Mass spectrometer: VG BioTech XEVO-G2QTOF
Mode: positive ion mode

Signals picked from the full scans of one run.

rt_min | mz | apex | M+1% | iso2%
2.21 | 209.045 | 1.8e3 | 13 | -
2.21 | 210.077 | 1.2e3 | - | -
2.21 | 180.066 | 1.1e3 | - | -
2.22 | 226.072 | 3.9e3 | - | -
2.22 | 110.021 | 8.0e2 | - | -
2.26 | 111.021 | 9.5e2 | - | -
2.31 | 110.021 | 7.6e2 | - | -
2.33 | 166.087 | 7.6e4 | 12 | 1
2.33 | 120.081 | 6.3e4 | 11 | 1
2.34 | 131.050 | 5.1e3 | 10 | -
2.34 | 149.060 | 3.1e3 | 13 | -
2.34 | 103.055 | 2.3e3 | - | -
2.34 | 168.090 | 8.8e2 | 14 | -
2.35 | 107.050 | 8.1e2 | - | -
2.39 | 240.051 | 1.0e4 | 13 | -
2.40 | 365.194 | 7.6e2 | - | -
2.42 | 158.082 | 1.1e3 | - | -
2.43 | 182.986 | 9.4e2 | - | -
2.45 | 111.021 | 8.4e2 | - | -
2.48 | 220.119 | 1.6e3 | - | -
2.65 | 238.094 | 1.1e3 | - | -
2.79 | 189.078 | 1.2e3 | - | -
2.81 | 188.071 | 1.1e5 | 14 | 1
2.82 | 205.098 | 2.8e4 | 14 | -
2.82 | 159.093 | 2.9e3 | 16 | -
2.82 | 132.082 | 1.3e3 | - | -
2.82 | 146.061 | 5.3e3 | 10 | -
2.82 | 192.067 | 7.6e2 | - | -
2.82 | 237.088 | 9.4e2 | - | -
2.88 | 155.035 | 9.2e2 | - | -
2.93 | 162.042 | 9.2e2 | - | -
2.93 | 180.052 | 1.2e3 | - | -
2.97 | 128.952 | 1.0e3 | - | -
3.08 | 249.088 | 8.9e2 | - | -
3.09 | 252.110 | 3.5e3 | 12 | 11
3.09 | 202.127 | 2.5e3 | 12 | -
3.09 | 414.163 | 1.1e3 | 21 | -
3.15 | 207.060 | 1.5e4 | 15 | -
3.15 | 130.066 | 6.6e3 | - | -
3.15 | 369.112 | 2.7e3 | - | -
3.16 | 209.057 | 8.5e2 | - | -
3.16 | 131.070 | 8.3e2 | - | -
3.16 | 502.989 | 9.5e2 | - | -
3.16 | 331.131 | 8.3e2 | - | -
3.16 | 422.023 | 1.3e3 | 32 | -
3.19 | 422.025 | 9.8e2 | - | -
3.26 | 595.166 | 2.2e3 | - | -
3.26 | 741.224 | 3.8e3 | - | -
3.26 | 433.113 | 2.2e3 | 34 | -
3.26 | 742.229 | 1.3e3 | - | -
3.36 | 112.019 | 7.7e2 | - | -
3.36 | 207.066 | 6.5e3 | - | -
3.36 | 225.077 | 1.8e3 | 16 | -
3.37 | 224.069 | 9.6e2 | - | -
3.37 | 208.068 | 9.4e2 | - | -
3.38 | 182.986 | 8.7e2 | - | -
3.38 | 130.967 | 1.4e3 | - | -
3.39 | 171.994 | 7.6e2 | - | -
3.40 | 469.163 | 8.0e2 | 39 | -
3.40 | 308.114 | 2.3e3 | 16 | -
3.40 | 469.159 | 1.0e3 | - | -
3.42 | 207.138 | 7.9e2 | - | -
3.47 | 207.066 | 2.1e3 | 19 | -
3.54 | 207.139 | 4.2e3 | 17 | -
3.54 | 432.258 | 9.2e2 | - | -
3.58 | 160.077 | 4.0e3 | - | -
3.58 | 237.071 | 3.7e3 | 11 | 5
3.58 | 399.123 | 1.3e3 | - | -
3.58 | 177.080 | 8.5e2 | - | -
3.59 | 235.181 | 4.1e4 | 19 | -
3.63 | 233.086 | 1.1e3 | 11 | -
3.67 | 303.137 | 1.8e3 | - | -
3.68 | 595.168 | 2.0e3 | - | -
3.69 | 433.115 | 8.8e2 | 18 | -
3.69 | 325.057 | 1.3e3 | - | -
3.70 | 172.098 | 2.8e3 | - | -
3.76 | 231.051 | 8.7e2 | - | -
3.76 | 127.040 | 1.1e3 | 9 | -
3.87 | 169.978 | 7.6e2 | - | -
3.94 | 186.957 | 1.9e3 | - | -
3.96 | 579.171 | 4.1e3 | - | -
3.97 | 433.113 | 5.8e3 | - | -
3.98 | 434.117 | 1.4e3 | 26 | -
3.98 | 580.175 | 1.3e3 | - | -
3.99 | 207.139 | 1.5e3 | 14 | -
4.03 | 128.952 | 1.0e3 | - | -
4.05 | 219.103 | 1.1e3 | - | -
4.07 | 207.140 | 8.0e2 | - | -
4.08 | 112.019 | 1.1e3 | - | -
4.11 | 147.045 | 1.7e3 | - | -
4.12 | 111.021 | 2.2e3 | - | -
4.12 | 169.978 | 7.8e2 | - | -
4.15 | 182.190 | 9.8e2 | - | -
4.16 | 355.118 | 9.0e2 | 30 | -
4.21 | 182.986 | 8.5e2 | 11 | -
4.22 | 355.118 | 1.0e3 | - | -
4.23 | 325.108 | 8.3e2 | 19 | -
4.24 | 573.271 | 5.8e3 | 37 | -
4.25 | 350.008 | 1.2e3 | - | -
4.26 | 735.086 | 1.2e3 | - | -
4.26 | 1075.161 | 1.1e3 | 57 | 34
4.26 | 175.040 | 7.5e3 | 15 | -
4.26 | 392.043 | 1.0e3 | - | -
4.26 | 358.115 | 8.7e2 | - | -
4.26 | 340.079 | 9.2e3 | 31 | 3
4.26 | 147.045 | 9.8e2 | - | -
4.26 | 325.056 | 2.4e3 | - | -
4.26 | 323.076 | 1.6e3 | - | -
4.26 | 703.151 | 8.3e2 | 33 | 9
4.27 | 207.065 | 8.8e4 | 13 | 2
4.27 | 383.113 | 1.2e3 | - | -
4.27 | 225.077 | 4.7e3 | - | -
4.27 | 331.118 | 1.3e3 | - | -
4.27 | 513.103 | 1.0e3 | - | -
4.27 | 649.130 | 8.3e2 | 26 | -
4.27 | 229.975 | 1.1e3 | - | -
4.28 | 647.125 | 8.5e3 | - | -
4.28 | 517.133 | 1.6e3 | 28 | -
4.29 | 648.129 | 2.9e3 | - | -
4.29 | 679.148 | 8.3e2 | - | -
4.29 | 163.040 | 7.9e2 | - | -
4.30 | 212.092 | 9.4e2 | - | -
4.31 | 365.171 | 2.9e3 | - | -
4.32 | 229.976 | 8.3e2 | - | -
4.33 | 358.114 | 2.3e3 | - | -
4.33 | 435.025 | 1.5e3 | - | -
4.34 | 386.144 | 1.0e3 | - | -
4.34 | 363.068 | 2.0e3 | - | -
4.34 | 339.071 | 1.4e3 | - | -
4.34 | 379.043 | 1.0e3 | - | -
4.34 | 395.006 | 9.9e2 | - | -
4.34 | 436.031 | 8.5e2 | 34 | -
4.34 | 163.039 | 8.3e2 | 17 | -
4.36 | 341.084 | 1.1e3 | 17 | -
4.36 | 363.072 | 9.3e2 | - | -
4.46 | 340.078 | 9.1e2 | - | -
4.46 | 182.082 | 2.8e3 | 12 | -
4.47 | 164.071 | 1.3e3 | - | -
4.47 | 112.019 | 8.0e2 | - | -
4.51 | 647.129 | 1.0e3 | 31 | -
4.67 | 575.176 | 1.2e3 | - | -
4.78 | 164.071 | 7.7e2 | - | -
4.79 | 182.082 | 1.7e3 | - | -
4.80 | 89.507 | 9.6e2 | - | -
4.80 | 182.985 | 9.1e2 | - | -
4.83 | 169.978 | 7.9e2 | - | -
4.85 | 603.280 | 1.6e3 | 50 | 12
4.91 | 482.227 | 1.3e3 | - | -
4.91 | 241.618 | 2.0e3 | 34 | -
4.92 | 649.286 | 3.4e3 | 42 | 11
4.92 | 526.217 | 2.3e3 | 37 | -
4.94 | 171.993 | 8.1e2 | - | -
5.00 | 199.988 | 7.6e2 | 9 | -
5.03 | 191.143 | 8.1e2 | - | -
5.11 | 601.265 | 9.7e2 | - | -
5.11 | 619.275 | 1.2e4 | 40 | -
5.11 | 575.286 | 1.5e3 | 46 | -
5.12 | 635.269 | 1.2e3 | 37 | -
5.13 | 573.269 | 1.7e3 | 31 | -
5.13 | 621.271 | 7.9e2 | - | -
5.16 | 342.262 | 9.6e2 | - | -
5.17 | 355.117 | 7.8e2 | - | -
5.18 | 325.106 | 1.5e3 | - | -
5.20 | 89.507 | 8.7e2 | - | -
5.23 | 130.967 | 1.7e3 | 6 | -
5.25 | 128.951 | 1.1e3 | 9 | -
5.25 | 171.994 | 8.0e2 | 10 | -
5.25 | 182.986 | 8.4e2 | - | -
5.27 | 186.957 | 2.1e3 | - | -
5.45 | 179.107 | 8.8e2 | 10 | -
5.46 | 161.097 | 1.1e3 | 21 | -
5.47 | 141.959 | 9.2e2 | - | -
5.49 | 191.144 | 1.7e3 | 18 | -
5.49 | 525.199 | 7.9e2 | - | -
5.62 | 141.959 | 9.3e2 | - | -
5.69 | 128.952 | 1.1e3 | - | -
5.85 | 171.993 | 9.3e2 | - | -
5.89 | 184.987 | 8.4e2 | - | -
5.96 | 158.962 | 5.3e3 | 8 | -
5.97 | 186.957 | 2.2e3 | - | -
5.99 | 184.987 | 7.7e2 | - | -
6.14 | 89.505 | 9.1e2 | - | -
6.22 | 184.987 | 7.6e2 | 13 | -
6.36 | 130.967 | 1.4e3 | - | -
6.42 | 169.978 | 9.3e2 | - | -
6.42 | 184.987 | 8.8e2 | 10 | 36
6.46 | 110.021 | 3.0e3 | - | -
6.49 | 182.987 | 9.9e2 | - | -
6.51 | 184.987 | 8.4e2 | - | -
6.52 | 90.507 | 8.4e2 | - | -
6.53 | 139.989 | 7.7e2 | - | -
6.65 | 169.978 | 8.6e2 | - | -
6.67 | 182.986 | 1.1e3 | - | -
6.85 | 90.506 | 8.2e2 | - | -
6.97 | 90.506 | 1.0e3 | - | -
6.97 | 184.987 | 1.0e3 | - | -
7.07 | 228.196 | 1.1e3 | 21 | -
7.14 | 90.507 | 8.5e2 | - | -
7.16 | 184.986 | 9.9e2 | - | -
7.19 | 169.981 | 8.6e2 | - | -
7.20 | 90.505 | 8.2e2 | - | -
7.24 | 169.978 | 7.8e2 | - | -
7.24 | 90.507 | 8.6e2 | - | -
7.26 | 111.522 | 8.9e2 | - | -
7.33 | 90.507 | 9.6e2 | - | -
7.39 | 111.522 | 1.0e3 | - | -
7.43 | 228.269 | 8.3e2 | - | -
7.50 | 111.523 | 9.7e2 | - | -
7.55 | 184.986 | 1.1e3 | - | -
7.61 | 182.986 | 9.7e2 | - | -
7.62 | 89.508 | 9.3e2 | - | -
7.69 | 89.507 | 8.2e2 | - | -
7.72 | 177.055 | 1.6e3 | 17 | -
7.72 | 90.509 | 8.3e2 | - | -
7.73 | 149.024 | 2.0e3 | - | -
7.76 | 90.508 | 9.8e2 | - | -
7.86 | 90.507 | 1.1e3 | - | -
7.87 | 89.507 | 8.8e2 | - | -
7.89 | 184.986 | 1.3e3 | - | -
8.07 | 89.506 | 9.8e2 | - | -
8.16 | 182.987 | 8.4e2 | - | -
8.19 | 130.967 | 8.7e2 | - | -
8.19 | 89.507 | 8.8e2 | - | -
8.22 | 90.507 | 1.2e3 | - | -
8.26 | 141.959 | 7.7e2 | - | -
8.27 | 89.507 | 8.6e2 | - | -
8.30 | 186.957 | 1.4e3 | - | -
8.43 | 90.509 | 7.7e2 | - | -
8.48 | 112.519 | 8.7e2 | - | -
8.64 | 113.017 | 7.6e2 | - | -
8.66 | 90.502 | 1.2e3 | - | -
8.82 | 91.505 | 9.2e2 | - | -
8.82 | 89.507 | 9.2e2 | - | -
8.88 | 186.982 | 8.0e2 | - | -
8.90 | 112.520 | 8.3e2 | - | -
8.97 | 112.520 | 8.4e2 | - | -
9.07 | 113.018 | 8.6e2 | - | -
9.11 | 112.520 | 8.6e2 | - | -
9.12 | 91.505 | 8.6e2 | - | -
9.15 | 186.983 | 8.7e2 | - | -
9.21 | 186.982 | 7.6e2 | - | -
9.25 | 90.507 | 1.7e3 | - | -
9.34 | 112.520 | 9.1e2 | - | -
9.39 | 91.502 | 8.3e2 | - | -
9.42 | 200.202 | 2.3e3 | - | -
9.45 | 91.502 | 7.7e2 | - | -
9.48 | 90.507 | 2.1e3 | - | -
9.52 | 186.958 | 8.4e2 | - | -
9.58 | 186.982 | 9.5e2 | - | -
9.61 | 140.996 | 7.7e2 | - | -
9.62 | 520.341 | 7.8e2 | 23 | -
9.69 | 90.508 | 1.4e3 | - | -
9.82 | 284.912 | 9.1e2 | - | -
9.95 | 186.982 | 1.2e3 | - | -
9.97 | 91.504 | 1.1e3 | - | -
9.99 | 223.989 | 7.6e2 | - | -
10.06 | 223.987 | 8.2e2 | - | -
10.08 | 223.989 | 8.3e2 | - | -
10.09 | 186.983 | 1.1e3 | - | -
10.10 | 454.293 | 1.0e3 | - | -
10.12 | 613.414 | 8.9e2 | - | -
10.13 | 496.342 | 1.6e3 | - | -
10.15 | 91.505 | 1.0e3 | - | -
10.17 | 186.981 | 1.0e3 | - | -
10.17 | 223.990 | 8.8e2 | - | -
10.22 | 129.056 | 8.5e2 | - | -
10.22 | 259.191 | 8.7e2 | - | -
10.23 | 91.503 | 9.7e2 | - | -
10.23 | 281.173 | 9.3e2 | 13 | -
10.29 | 158.962 | 9.1e2 | - | -
10.32 | 182.963 | 7.6e2 | - | -
10.36 | 141.984 | 1.1e3 | - | -
10.41 | 149.024 | 3.8e3 | 9 | -
10.41 | 223.989 | 1.1e3 | 21 | -
10.45 | 186.983 | 1.3e3 | 18 | -
10.48 | 91.502 | 7.9e2 | - | -
10.53 | 182.963 | 8.0e2 | - | -
10.54 | 284.915 | 8.2e2 | - | -
10.56 | 90.507 | 2.7e3 | - | -
10.56 | 91.505 | 1.2e3 | - | -
10.58 | 140.997 | 1.0e3 | - | -
10.59 | 139.989 | 2.4e3 | - | -
10.60 | 284.912 | 9.6e2 | - | -
10.61 | 112.520 | 1.6e3 | 14 | -
10.63 | 184.987 | 3.1e3 | - | -
10.63 | 91.505 | 1.2e3 | - | -
10.63 | 141.985 | 1.1e3 | - | -
10.64 | 112.019 | 7.6e3 | - | -
10.64 | 111.522 | 2.4e3 | - | -
10.65 | 111.021 | 1.7e4 | - | -
10.65 | 186.979 | 9.1e2 | - | -
10.65 | 113.018 | 1.4e3 | - | -
10.66 | 223.990 | 1.2e3 | 14 | -
10.68 | 284.912 | 1.0e3 | - | -
10.68 | 102.129 | 9.4e2 | - | -
10.70 | 182.963 | 7.6e2 | - | -
10.75 | 113.018 | 1.2e3 | - | -
10.80 | 113.018 | 9.4e2 | - | -
10.84 | 575.504 | 8.3e2 | - | -
10.84 | 261.223 | 9.4e2 | - | -
10.85 | 353.268 | 1.8e3 | 33 | -
10.89 | 199.177 | 7.7e2 | - | -
10.89 | 639.287 | 9.1e2 | - | -
10.89 | 403.232 | 8.5e2 | 16 | -
10.89 | 199.170 | 1.0e3 | - | -
10.90 | 111.118 | 1.3e3 | 10 | -
10.90 | 645.440 | 9.2e2 | 51 | -
10.90 | 627.427 | 1.6e3 | 42 | -
10.90 | 856.544 | 4.3e3 | 51 | 15
10.90 | 613.413 | 1.3e3 | - | -
10.90 | 595.401 | 1.0e3 | 54 | 13
10.93 | 282.282 | 8.1e2 | - | -
10.94 | 655.277 | 1.7e3 | - | -
10.94 | 607.254 | 1.2e3 | 40 | 11
10.95 | 149.024 | 2.9e3 | - | -
10.95 | 171.150 | 2.0e3 | - | -
10.96 | 85.077 | 9.3e2 | - | -
10.96 | 113.108 | 8.0e2 | - | -
10.96 | 338.342 | 1.6e3 | - | -
10.96 | 170.098 | 1.3e3 | - | -
10.96 | 228.234 | 9.3e2 | - | -
10.96 | 187.126 | 7.7e2 | - | -
10.98 | 556.443 | 9.5e2 | 47 | -
10.98 | 187.128 | 9.4e2 | - | -
10.98 | 245.227 | 8.4e2 | - | -
10.98 | 280.265 | 4.4e3 | 28 | -
10.98 | 263.238 | 2.2e3 | 23 | -
10.98 | 245.230 | 8.8e2 | - | -
10.99 | 512.417 | 1.6e3 | 39 | -
10.99 | 435.289 | 1.2e3 | 28 | -
10.99 | 482.412 | 9.6e2 | - | -
10.99 | 163.112 | 1.0e3 | - | -
10.99 | 99.093 | 2.2e3 | - | -
10.99 | 114.092 | 8.0e2 | - | -
10.99 | 599.412 | 2.7e3 | - | -
10.99 | 139.124 | 8.7e2 | - | -
10.99 | 182.127 | 8.1e2 | - | -
10.99 | 451.364 | 8.1e2 | - | -
11.00 | 468.390 | 2.1e3 | - | -
11.00 | 496.424 | 1.5e3 | 21 | -
11.00 | 407.336 | 2.0e3 | - | -
11.00 | 207.160 | 1.3e3 | - | -
11.00 | 251.048 | 1.0e3 | - | -
11.00 | 364.316 | 9.6e2 | - | -
11.01 | 452.395 | 2.5e3 | 27 | -
11.01 | 408.370 | 2.3e3 | 31 | -
11.01 | 424.364 | 1.7e3 | 27 | -
11.01 | 510.438 | 1.3e3 | - | -
11.01 | 364.341 | 7.7e2 | 39 | -
11.01 | 363.312 | 3.8e3 | - | -
11.01 | 445.121 | 8.6e2 | - | -
11.01 | 187.127 | 7.8e2 | - | -
11.01 | 319.285 | 2.4e3 | 19 | -
11.01 | 465.382 | 7.6e2 | - | -
11.02 | 364.337 | 9.2e2 | - | -
11.03 | 658.511 | 7.9e2 | - | -
11.03 | 279.095 | 1.0e3 | - | -
11.03 | 147.932 | 9.2e2 | - | -
11.03 | 188.959 | 7.8e2 | - | -
11.03 | 101.072 | 2.0e3 | - | -
11.04 | 526.433 | 2.3e3 | - | -
11.05 | 181.124 | 3.7e3 | 18 | -
11.05 | 381.243 | 2.0e3 | - | -
11.05 | 614.486 | 1.2e3 | - | -
11.05 | 599.411 | 6.7e3 | 39 | 11
11.05 | 615.406 | 3.3e3 | 62 | -
11.05 | 617.416 | 1.8e3 | 43 | -
11.05 | 570.459 | 1.7e3 | - | -
11.05 | 435.292 | 9.6e2 | - | -
11.05 | 617.423 | 1.4e3 | 56 | -
11.05 | 167.107 | 7.8e2 | - | -
11.05 | 554.465 | 1.2e3 | 39 | -
11.05 | 527.436 | 1.0e3 | - | -
11.05 | 315.197 | 8.4e2 | - | -
11.06 | 144.983 | 3.0e3 | - | -
11.06 | 465.380 | 9.8e2 | - | -
11.06 | 483.411 | 8.6e2 | 26 | -
11.06 | 482.406 | 2.5e3 | - | -
11.07 | 466.411 | 2.9e3 | 37 | -
11.07 | 421.353 | 1.7e3 | - | -
11.07 | 438.380 | 1.6e3 | - | -
11.07 | 510.438 | 2.0e3 | - | -
11.07 | 333.301 | 9.5e2 | - | -
11.07 | 338.347 | 8.0e2 | 32 | -
11.07 | 377.327 | 2.1e3 | - | -
11.08 | 422.385 | 2.0e3 | - | -
11.10 | 146.982 | 1.7e3 | - | -
11.11 | 554.466 | 1.1e3 | 33 | -
11.13 | 377.328 | 1.5e3 | 30 | -
11.14 | 422.385 | 2.0e3 | 30 | 8
11.16 | 338.343 | 1.3e3 | - | -
11.18 | 381.244 | 8.8e2 | - | -
11.19 | 1241.532 | 6.0e3 | 81 | 34
11.19 | 621.271 | 3.2e4 | 43 | 11
11.20 | 256.265 | 1.3e3 | - | -
11.21 | 1240.518 | 7.9e2 | - | -
11.21 | 270.280 | 3.6e3 | - | -
11.22 | 620.264 | 2.8e3 | - | -
11.23 | 282.280 | 1.1e4 | 22 | -
11.24 | 599.414 | 1.0e3 | 54 | -
